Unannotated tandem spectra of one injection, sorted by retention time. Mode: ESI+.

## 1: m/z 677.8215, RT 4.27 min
(120.082) 131, (129.103) 116, (136.075) 999, (159.090) 127, (175.117) 152, (185.056) 190, (203.067) 160, (223.105) 116, (231.061) 161, (288.204) 123

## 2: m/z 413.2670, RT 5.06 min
(93.073) 35, (121.101) 35, (147.115) 35, (157.105) 39, (213.161) 37, (231.135) 64, (257.153) 35, (339.238) 56, (411.245) 39, (413.267) 999

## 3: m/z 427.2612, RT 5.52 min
(147.115) 296, (159.119) 527, (161.134) 260, (195.142) 301, (335.239) 233, (353.247) 581, (354.255) 219, (355.263) 999, (356.267) 285, (373.272) 248

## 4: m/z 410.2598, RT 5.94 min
(95.086) 543, (147.116) 535, (215.178) 517, (225.164) 464, (327.272) 999, (337.255) 526, (355.260) 999, (356.266) 456, (370.883) 938, (373.275) 626

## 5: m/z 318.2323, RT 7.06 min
(95.086) 975, (97.102) 906, (107.087) 702, (109.100) 648, (119.086) 726, (121.102) 697, (133.101) 999, (137.095) 599, (147.116) 717, (149.011) 692

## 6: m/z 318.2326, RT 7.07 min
(81.070) 657, (107.086) 956, (109.101) 735, (123.116) 956, (131.002) 699, (133.102) 906, (135.116) 999, (147.031) 728, (147.116) 978, (231.088) 799

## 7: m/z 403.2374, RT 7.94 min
(173.084) 268, (174.092) 474, (188.107) 999, (202.122) 416, (213.116) 397, (228.139) 806, (373.192) 901, (387.209) 277, (388.212) 336, (403.239) 559

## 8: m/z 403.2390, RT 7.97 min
(174.092) 398, (188.108) 823, (202.124) 445, (213.116) 267, (228.139) 379, (347.176) 299, (373.190) 999, (387.208) 242, (388.214) 331, (403.240) 881

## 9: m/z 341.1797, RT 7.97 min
(110.978) 64, (111.986) 39, (184.041) 47, (189.044) 40, (201.048) 48, (211.062) 42, (223.065) 57, (241.074) 80, (339.162) 48, (341.179) 999

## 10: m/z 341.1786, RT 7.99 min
(97.968) 46, (183.031) 62, (202.052) 47, (205.053) 52, (211.063) 46, (223.064) 118, (229.074) 43, (251.093) 49, (341.179) 999

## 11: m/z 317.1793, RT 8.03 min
(97.968) 40, (110.975) 45, (128.985) 44, (146.998) 38, (161.010) 42, (209.089) 68, (227.092) 41, (245.111) 53, (279.130) 64, (317.178) 999

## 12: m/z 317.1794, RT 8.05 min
(97.967) 52, (110.976) 78, (128.986) 107, (186.057) 57, (190.050) 50, (214.926) 47, (266.119) 58, (317.180) 999

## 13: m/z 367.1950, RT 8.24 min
(97.968) 50, (123.009) 27, (133.033) 27, (141.021) 28, (197.047) 42, (215.060) 33, (227.059) 29, (267.089) 56, (277.112) 32, (367.195) 999

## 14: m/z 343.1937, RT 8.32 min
(119.013) 40, (141.026) 45, (183.034) 52, (211.065) 58, (299.190) 40, (343.195) 999

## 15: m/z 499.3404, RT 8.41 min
(215.108) 15, (218.120) 23, (242.119) 40, (372.217) 370, (373.218) 89, (481.331) 36, (484.311) 67, (485.312) 25, (497.360) 34, (499.340) 999

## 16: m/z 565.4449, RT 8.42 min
(263.233) 6, (293.209) 136, (294.212) 29, (295.224) 109, (296.230) 17, (563.270) 12, (563.387) 6, (565.445) 999

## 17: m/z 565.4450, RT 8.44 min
(293.209) 174, (294.212) 29, (295.225) 98, (296.228) 27, (562.497) 10, (563.267) 17, (563.372) 10, (563.429) 14, (565.445) 999

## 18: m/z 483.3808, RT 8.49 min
(156.966) 71, (187.038) 52, (449.240) 48, (453.379) 174, (454.372) 62, (480.278) 47, (481.263) 43, (481.304) 60, (481.366) 586, (483.383) 999

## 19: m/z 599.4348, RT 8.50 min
(319.196) 404, (320.199) 68, (337.204) 999, (338.208) 228, (355.215) 76

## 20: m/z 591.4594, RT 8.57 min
(293.209) 122, (294.212) 15, (321.241) 113, (322.243) 24, (460.229) 6, (461.234) 6, (533.254) 23, (534.254) 11, (591.460) 999

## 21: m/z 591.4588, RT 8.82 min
(293.209) 151, (295.226) 369, (296.232) 75, (306.279) 111, (319.224) 875, (320.226) 115, (321.238) 96, (533.256) 68, (589.444) 945, (591.457) 999

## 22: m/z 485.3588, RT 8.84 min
(339.228) 47, (482.360) 73, (483.345) 983, (485.361) 999

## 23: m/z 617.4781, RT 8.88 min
(319.225) 999, (320.228) 199, (321.241) 681, (322.243) 122, (455.988) 50, (477.991) 67, (540.007) 173, (558.017) 69, (615.455) 48, (617.476) 400

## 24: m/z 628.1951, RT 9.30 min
(223.064) 530, (225.042) 141, (281.052) 204, (285.010) 324, (299.062) 430, (355.070) 999, (356.071) 262, (357.069) 149, (359.029) 174, (371.102) 184

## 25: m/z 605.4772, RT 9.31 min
(307.226) 182, (308.230) 53, (321.238) 103, (603.414) 31, (605.477) 999

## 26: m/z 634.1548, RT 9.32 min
(223.064) 243, (225.055) 180, (227.042) 171, (283.044) 108, (287.007) 109, (301.061) 131, (356.074) 206, (357.072) 337, (358.069) 340, (634.151) 999

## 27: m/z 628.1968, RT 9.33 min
(223.064) 489, (225.043) 151, (281.054) 152, (285.009) 291, (299.061) 347, (355.071) 999, (356.072) 325, (357.067) 134, (359.026) 168, (371.100) 185

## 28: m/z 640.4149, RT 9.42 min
(87.045) 68, (460.810) 70, (640.412) 999

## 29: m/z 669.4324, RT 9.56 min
(87.045) 159, (646.926) 48, (669.433) 999

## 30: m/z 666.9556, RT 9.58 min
(87.046) 999, (203.126) 524, (646.928) 648

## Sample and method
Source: Mus musculus
MS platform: maXis
Preparation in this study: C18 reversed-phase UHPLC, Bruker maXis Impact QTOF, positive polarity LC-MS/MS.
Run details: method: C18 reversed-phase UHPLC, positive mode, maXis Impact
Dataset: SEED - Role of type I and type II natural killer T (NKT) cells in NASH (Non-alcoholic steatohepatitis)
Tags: metabolomics, Non-alcoholic steatohepatitis
Repository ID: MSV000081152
